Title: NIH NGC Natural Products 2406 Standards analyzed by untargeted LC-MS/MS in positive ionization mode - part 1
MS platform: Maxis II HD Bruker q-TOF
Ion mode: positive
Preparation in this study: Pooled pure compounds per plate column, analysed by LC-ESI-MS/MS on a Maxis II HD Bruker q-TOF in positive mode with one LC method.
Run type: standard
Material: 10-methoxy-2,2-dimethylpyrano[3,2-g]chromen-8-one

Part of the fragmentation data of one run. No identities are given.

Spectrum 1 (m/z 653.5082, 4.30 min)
159.0659 2
186.9959 2
187.0930 4
314.2479 87
315.2502 13
326.2467 7
327.2533 3
328.2109 5
328.2627 100
329.2717 2
340.1542 2
340.2614 66
341.2235 3
341.2613 13

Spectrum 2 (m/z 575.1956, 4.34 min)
108.0569 12
137.0230 7
140.0020 8
159.0626 7
174.1297 7
224.1139 8
261.0449 7
269.0735 10
271.0905 9
321.1220 10
422.0841 7
435.1647 8
455.1509 7
472.0696 7
472.1288 9
487.1938 7
511.1317 7
516.1024 9
537.4635 9
545.1375 28
546.1395 8
575.1949 100

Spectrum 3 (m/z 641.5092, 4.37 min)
89.0644 2
173.0809 3
301.0786 2
312.9590 4
314.2484 100
315.2490 29
315.3869 2
328.2593 64
329.1981 2
329.2666 17
330.2506 2
359.2455 3
394.2581 2
622.4247 2

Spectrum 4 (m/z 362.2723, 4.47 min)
77.0392 5
83.0859 5
91.0562 8
105.0691 5
106.0651 11
116.0461 4
134.0599 100
134.1103 7
135.0668 9
152.0679 12
152.9485 3
203.0739 6
212.8764 4
270.0894 3
284.3267 6
285.1152 11
335.1731 5

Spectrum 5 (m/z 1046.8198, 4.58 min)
364.2597 100
365.2633 21
705.5298 10
706.5356 3

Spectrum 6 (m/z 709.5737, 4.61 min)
342.2780 91
343.2816 18
368.2938 100
369.2977 22

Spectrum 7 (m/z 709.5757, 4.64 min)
173.0822 2
186.0904 2
342.2784 93
343.2812 19
368.2944 100
369.2966 22

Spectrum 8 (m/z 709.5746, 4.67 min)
173.0848 2
186.0899 2
342.2787 98
343.2819 18
368.2938 100
369.2968 22

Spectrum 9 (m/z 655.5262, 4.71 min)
173.0813 2
314.2467 100
315.2507 22
342.2789 100
343.2817 22

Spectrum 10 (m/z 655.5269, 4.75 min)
173.0850 3
314.2477 99
315.2523 17
342.2795 100
343.2804 19

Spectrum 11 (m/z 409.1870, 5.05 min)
71.0902 13
76.9528 6
89.0407 5
91.9642 7
116.0531 73
119.9534 7
120.0625 7
128.1387 7
140.0285 5
162.0363 5
172.1168 100
173.0860 10
173.1164 5
204.0884 45
242.9973 4

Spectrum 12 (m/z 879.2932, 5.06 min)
116.0533 20
128.1427 3
172.1156 52
173.1201 4
286.0377 6
471.1054 100
472.1071 20
473.1025 23

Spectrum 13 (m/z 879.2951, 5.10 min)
116.0542 25
117.0561 2
128.1452 4
172.1166 43
173.1235 3
286.0404 9
471.1060 100
472.1086 17
473.1022 27
474.0989 2

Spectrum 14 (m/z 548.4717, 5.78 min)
100.0802 2
105.0685 2
133.1035 2
179.1418 2
184.0895 1
186.1345 2
259.0907 2
281.3084 2
282.2285 2
282.2663 5
282.3159 54
283.3236 14
298.2823 2
298.3138 14
299.3125 4
324.2166 2
382.3208 2
473.2328 2
488.7942 2
504.4810 1
505.4747 1
548.4720 100

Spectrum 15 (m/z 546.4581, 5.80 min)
71.0874 2
119.0861 13
128.0612 2
129.0746 2
145.1049 3
157.1098 2
159.1194 3
173.0988 3
175.1171 2
179.1351 2
188.9045 2
195.1073 2
218.1907 2
280.2938 3
282.3185 67
283.3153 6
298.3126 17
299.3194 5
362.3454 2
392.2670 2
503.4600 2
546.4545 100

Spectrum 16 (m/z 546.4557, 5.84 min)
71.0828 2
107.0817 2
131.0546 2
131.0894 2
159.1137 2
161.1340 3
191.1076 2
203.1167 2
204.1496 1
282.2689 1
282.3185 71
283.3215 8
298.3188 2
362.3447 6
502.4655 12
503.4722 2
546.4559 100

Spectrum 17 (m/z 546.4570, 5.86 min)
121.0760 10
146.1093 4
175.1483 6
178.1178 5
184.9413 6
185.1411 4
214.1335 5
279.1971 8
282.3196 100
283.3306 5
298.2695 6
298.3191 18
318.3260 4
354.3129 4
359.2131 10
432.2263 3
456.2886 6
482.9890 7
544.8876 5
546.4583 100

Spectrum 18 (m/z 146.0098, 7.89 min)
70.9615 29
71.9293 31
71.9466 12
72.9389 49
86.0068 10
88.9190 21
90.9506 48
95.0001 10
95.0162 17
97.0093 12
98.9663 13
104.0057 10
106.9885 22
108.0122 14
108.9606 32
115.9796 33
116.9087 26
125.9712 10
128.9744 13
134.9229 100
136.9359 10
142.9477 9

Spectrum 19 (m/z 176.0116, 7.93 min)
76.9992 8
77.9904 3
79.0214 2
86.0044 23
86.9941 7
88.0010 4
94.9822 3
95.0105 100
96.0010 10
97.0052 3
104.0150 43
107.0038 3
116.0075 21
120.9678 3
125.0136 8
137.0054 3
146.0092 13

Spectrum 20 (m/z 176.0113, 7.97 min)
77.0004 5
77.9874 2
86.0035 26
86.9926 14
95.0086 100
95.9995 14
104.0138 42
107.0007 10
116.0046 30
116.9985 4
118.0003 6
118.9466 2
120.9610 2
125.0107 10
126.0057 2
137.0005 3
146.0070 6

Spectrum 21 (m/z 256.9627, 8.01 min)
71.9302 4
72.9326 4
79.0257 7
90.9499 4
91.0542 5
100.9470 7
103.9082 5
121.9136 5
129.9326 4
130.9341 5
134.9222 5
134.9556 100
145.0672 5
152.9664 92
162.9743 5
165.9569 5
178.9446 6
178.9601 8
183.9464 5
186.0180 5
196.9559 24
197.9617 7

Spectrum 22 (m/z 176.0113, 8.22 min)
74.9762 5
76.9987 9
77.9873 3
78.9993 4
86.0052 26
86.0745 4
86.9977 10
87.9928 3
94.9825 3
95.0099 100
95.1180 2
96.0008 15
104.0145 33
107.1064 3
109.9874 2
116.0061 34
118.9916 3
125.0122 13
129.0060 3
138.9987 2
144.0449 2
146.0103 6

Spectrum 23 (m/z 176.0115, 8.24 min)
77.0026 5
77.9889 10
85.0914 3
86.0043 41
86.9934 11
91.0147 6
94.9884 4
95.0092 100
96.0002 2
97.9936 7
99.0059 6
103.9929 3
104.0161 18
107.0020 3
108.9981 5
109.9872 3
116.0058 38
117.0042 8
118.0041 5
120.0040 4
125.0113 20
